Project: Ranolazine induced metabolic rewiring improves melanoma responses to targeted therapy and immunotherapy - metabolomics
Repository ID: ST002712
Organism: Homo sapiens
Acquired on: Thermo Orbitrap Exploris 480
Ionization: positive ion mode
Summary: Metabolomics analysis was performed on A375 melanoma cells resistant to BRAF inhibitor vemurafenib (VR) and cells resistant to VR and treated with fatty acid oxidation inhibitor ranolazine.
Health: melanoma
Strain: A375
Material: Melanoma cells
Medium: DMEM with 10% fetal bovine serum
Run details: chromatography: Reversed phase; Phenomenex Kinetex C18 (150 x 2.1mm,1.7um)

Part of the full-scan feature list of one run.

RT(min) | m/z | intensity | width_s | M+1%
3.76 | 134.071 | 9.5e4 | 2 | -
3.76 | 149.095 | 9.3e4 | 2 | -
3.76 | 165.077 | 9.0e4 | 1 | -
3.76 | 154.097 | 8.8e4 | 1 | -
3.76 | 142.098 | 8.2e4 | 3 | -
3.76 | 174.090 | 7.3e4 | 6 | -
3.76 | 177.077 | 7.1e4 | 2 | -
3.76 | 162.090 | 6.6e4 | 4 | -
3.76 | 191.129 | 6.5e4 | 2 | -
3.76 | 71.060 | 6.4e4 | 3 | -
3.76 | 86.060 | 6.2e4 | 1 | -
3.76 | 482.275 | 5.9e4 | 4 | -
3.76 | 233.151 | 5.8e4 | 2 | -
3.76 | 658.431 | 5.4e4 | 2 | -
3.76 | 708.459 | 5.1e4 | 2 | -
3.77 | 727.453 | 5.6e5 | 2 | 48
3.77 | 179.093 | 4.2e5 | 2 | -
3.77 | 681.448 | 2.6e5 | 2 | 53
3.77 | 166.098 | 2.3e5 | 2 | -
3.77 | 84.510 | 2.3e5 | 1 | -
3.77 | 654.437 | 2.1e5 | 3 | -
3.77 | 722.474 | 1.4e5 | 2 | 48
3.77 | 109.076 | 1.4e5 | 3 | -
3.77 | 100.063 | 1.4e5 | 1 | -
3.77 | 709.443 | 1.4e5 | 2 | 37
3.77 | 687.348 | 1.1e5 | 2 | -
3.77 | 181.108 | 7.4e4 | 2 | -
3.77 | 164.118 | 6.6e4 | 3 | -
3.77 | 699.458 | 6.5e4 | 2 | -
3.77 | 450.379 | 4.6e4 | 10 | -
3.77 | 299.110 | 7.7e5 | 3 | 13
3.77 | 165.113 | 3.6e5 | 4 | -
3.77 | 68.818 | 3.5e5 | 2 | -
3.77 | 131.082 | 2.8e5 | 3 | -
3.77 | 665.416 | 2.6e5 | 2 | 59
3.77 | 679.432 | 2.3e5 | 3 | 36
3.77 | 88.076 | 2.2e5 | 11 | -
3.77 | 125.071 | 2.0e5 | 3 | -
3.77 | 127.087 | 2.0e5 | 3 | -
3.77 | 194.140 | 1.5e5 | 2 | -
3.77 | 170.092 | 7.0e4 | 3 | -
3.77 | 697.442 | 6.5e4 | 2 | -
3.77 | 176.093 | 6.4e4 | 3 | -
3.77 | 235.166 | 4.8e4 | 2 | -
3.77 | 313.274 | 4.8e4 | 2 | -
3.78 | 101.071 | 9.9e5 | 2 | -
3.78 | 642.437 | 7.1e5 | 2 | 39
3.78 | 655.432 | 4.3e5 | 2 | 44
3.78 | 141.102 | 3.4e5 | 2 | -
3.78 | 243.942 | 2.7e5 | 1 | -
3.78 | 107.967 | 2.2e5 | 1 | -
3.78 | 229.137 | 1.3e5 | 2 | -
3.78 | 116.082 | 8.6e4 | 1 | -
3.78 | 229.141 | 8.5e4 | 3 | -
3.78 | 258.146 | 7.4e4 | 1 | -
3.78 | 273.097 | 6.3e4 | 3 | -
3.78 | 610.184 | 6.6e5 | 3 | 59
3.78 | 88.112 | 6.4e5 | 2 | -
3.78 | 803.544 | 5.8e5 | 2 | -
3.78 | 876.570 | 2.4e5 | 1 | 59
3.78 | 454.293 | 2.4e5 | 2 | -
3.78 | 740.521 | 2.2e5 | 2 | 66
3.78 | 213.142 | 2.0e5 | 2 | -
3.78 | 217.105 | 1.8e5 | 3 | -
3.78 | 150.128 | 1.8e5 | 2 | -
3.78 | 129.066 | 1.7e5 | 3 | -
3.78 | 731.606 | 1.6e5 | 2 | 49
3.78 | 194.115 | 1.6e5 | 2 | -
3.78 | 854.567 | 1.6e5 | 1 | -
3.78 | 753.562 | 1.5e5 | 2 | -
3.78 | 819.573 | 1.5e5 | 2 | 82
3.78 | 818.568 | 1.4e5 | 1 | -
3.78 | 613.182 | 1.2e5 | 2 | -
3.78 | 638.336 | 1.2e5 | 2 | -
3.78 | 816.554 | 1.1e5 | 1 | -
3.78 | 824.537 | 9.9e4 | 1 | -
3.78 | 279.159 | 9.9e4 | 3 | -
3.78 | 774.545 | 9.7e4 | 1 | -
3.78 | 806.061 | 9.2e4 | 1 | -
3.78 | 898.555 | 9.0e4 | 2 | -
3.78 | 796.506 | 7.9e4 | 1 | -
3.78 | 481.254 | 7.6e4 | 1 | -
3.78 | 180.099 | 7.5e4 | 1 | -
3.78 | 790.535 | 7.1e4 | 2 | -
3.78 | 815.553 | 6.5e4 | 1 | -
3.78 | 365.193 | 6.4e4 | 2 | -
3.78 | 427.220 | 5.4e4 | 1 | -
3.78 | 173.078 | 5.1e4 | 2 | -
3.78 | 745.054 | 4.6e4 | 2 | -
3.79 | 772.586 | 9.5e5 | 2 | 44
3.79 | 294.939 | 8.0e5 | 1 | -
3.79 | 216.923 | 7.6e5 | 1 | -
3.79 | 393.298 | 7.5e5 | 1 | 25
3.79 | 794.568 | 7.5e5 | 2 | 74
3.79 | 810.601 | 7.0e5 | 2 | 56
3.79 | 725.557 | 6.7e5 | 2 | 49
3.79 | 498.901 | 6.6e5 | 1 | -
3.79 | 728.521 | 6.3e5 | 2 | 46
3.79 | 850.555 | 6.3e5 | 2 | 59
3.79 | 830.568 | 6.3e5 | 2 | 56
3.79 | 84.510 | 6.1e5 | 2 | -
3.79 | 718.539 | 5.8e5 | 2 | 42
3.79 | 832.585 | 5.6e5 | 2 | 53
3.79 | 804.550 | 5.1e5 | 2 | 58
3.79 | 834.602 | 4.7e5 | 2 | 60
3.79 | 115.123 | 3.9e5 | 2 | -
3.79 | 720.555 | 3.9e5 | 2 | 44
3.79 | 718.575 | 3.7e5 | 2 | 55
3.79 | 770.569 | 3.5e5 | 2 | 78
3.79 | 769.053 | 3.2e5 | 1 | 58
3.79 | 783.068 | 3.2e5 | 2 | 36
3.79 | 848.539 | 3.2e5 | 1 | 51
3.79 | 766.575 | 3.2e5 | 2 | 44
3.79 | 782.061 | 3.1e5 | 2 | -
3.79 | 352.898 | 3.1e5 | 1 | -
3.79 | 420.885 | 3.1e5 | 1 | -
3.79 | 822.522 | 3.0e5 | 1 | 39
3.79 | 766.536 | 2.9e5 | 2 | -
3.79 | 778.536 | 2.9e5 | 2 | 46
3.79 | 767.542 | 2.7e5 | 2 | -
3.79 | 86.952 | 2.7e5 | 2 | -
3.79 | 81.395 | 2.7e5 | 2 | -
3.79 | 84.621 | 2.7e5 | 1 | -
3.79 | 836.617 | 2.7e5 | 2 | 58
3.79 | 149.023 | 2.6e5 | 3 | -
3.79 | 796.077 | 2.6e5 | 2 | 95
3.79 | 218.920 | 2.5e5 | 1 | -
3.79 | 795.069 | 2.4e5 | 2 | -
3.79 | 828.552 | 2.4e5 | 2 | 55
3.79 | 856.583 | 2.4e5 | 2 | 50
3.79 | 918.541 | 2.2e5 | 1 | 39
3.79 | 116.144 | 2.0e5 | 2 | -
3.79 | 70.593 | 1.9e5 | 2 | -
3.79 | 808.076 | 1.8e5 | 1 | 60
3.79 | 87.401 | 1.8e5 | 2 | -
3.79 | 785.085 | 1.7e5 | 1 | -
3.79 | 371.316 | 1.6e5 | 2 | -
3.79 | 771.070 | 1.6e5 | 2 | -
3.79 | 775.560 | 1.5e5 | 1 | 43
3.79 | 874.555 | 1.5e5 | 1 | -
3.79 | 756.046 | 1.5e5 | 1 | -
3.79 | 858.599 | 1.4e5 | 2 | 63
3.79 | 284.910 | 1.4e5 | 1 | -
3.79 | 742.536 | 1.4e5 | 2 | 67
3.79 | 792.552 | 1.4e5 | 1 | -
3.79 | 790.576 | 1.3e5 | 2 | -
3.79 | 778.575 | 1.3e5 | 2 | 65
3.79 | 752.521 | 1.3e5 | 1 | -
3.79 | 781.054 | 1.3e5 | 2 | -
3.79 | 816.589 | 1.2e5 | 2 | -
3.79 | 702.544 | 1.2e5 | 2 | -
3.79 | 89.843 | 1.2e5 | 1 | -
3.79 | 788.560 | 1.1e5 | 1 | 75
3.79 | 689.559 | 1.0e5 | 2 | -
3.79 | 296.258 | 1.0e5 | 3 | -
3.79 | 310.913 | 9.9e4 | 1 | -
3.79 | 86.728 | 9.7e4 | 1 | -
3.79 | 195.123 | 9.4e4 | 3 | -
3.79 | 87.512 | 9.3e4 | 1 | -
3.79 | 798.601 | 9.1e4 | 2 | -
3.79 | 383.204 | 8.9e4 | 2 | -
3.79 | 199.180 | 8.8e4 | 4 | -
3.79 | 232.116 | 8.8e4 | 1 | -
3.79 | 83.838 | 8.2e4 | 1 | -
3.79 | 132.102 | 7.2e4 | 1 | -
3.79 | 187.126 | 7.0e4 | 3 | -
3.79 | 157.134 | 6.7e4 | 3 | -
3.79 | 837.543 | 6.6e4 | 1 | -
3.79 | 245.100 | 6.0e4 | 3 | -
3.79 | 200.165 | 5.3e4 | 2 | -
3.79 | 566.889 | 5.5e5 | 1 | -
3.79 | 242.925 | 4.6e5 | 1 | -
3.79 | 123.964 | 4.3e5 | 1 | -
3.79 | 634.876 | 3.9e5 | 1 | -
3.79 | 730.540 | 3.3e5 | 3 | 50
3.79 | 194.118 | 3.1e5 | 1 | -
3.79 | 794.606 | 2.7e5 | 2 | 59
3.79 | 792.591 | 2.6e5 | 3 | 59
3.79 | 84.286 | 2.5e5 | 2 | -
3.79 | 222.113 | 2.5e5 | 1 | -
3.79 | 768.589 | 2.4e5 | 2 | 69
3.79 | 130.159 | 2.3e5 | 2 | -
3.79 | 105.954 | 2.3e5 | 1 | -
3.79 | 158.154 | 2.2e5 | 2 | -
3.79 | 122.097 | 2.2e5 | 2 | -
3.79 | 158.096 | 2.0e5 | 6 | -
3.79 | 330.204 | 1.8e5 | 1 | -
3.79 | 289.177 | 1.7e5 | 1 | -
3.79 | 114.091 | 1.6e5 | 2 | -
3.79 | 716.560 | 1.4e5 | 1 | -
3.79 | 740.557 | 1.4e5 | 1 | 65
3.79 | 84.064 | 1.4e5 | 3 | -
3.79 | 744.589 | 1.3e5 | 2 | -
3.79 | 772.078 | 1.3e5 | 1 | -
3.79 | 794.061 | 1.2e5 | 2 | -
3.79 | 405.239 | 1.2e5 | 3 | -
3.79 | 758.062 | 1.2e5 | 2 | -
3.79 | 166.107 | 1.1e5 | 1 | -
3.79 | 172.094 | 1.0e5 | 1 | -
3.79 | 814.573 | 1.0e5 | 2 | -
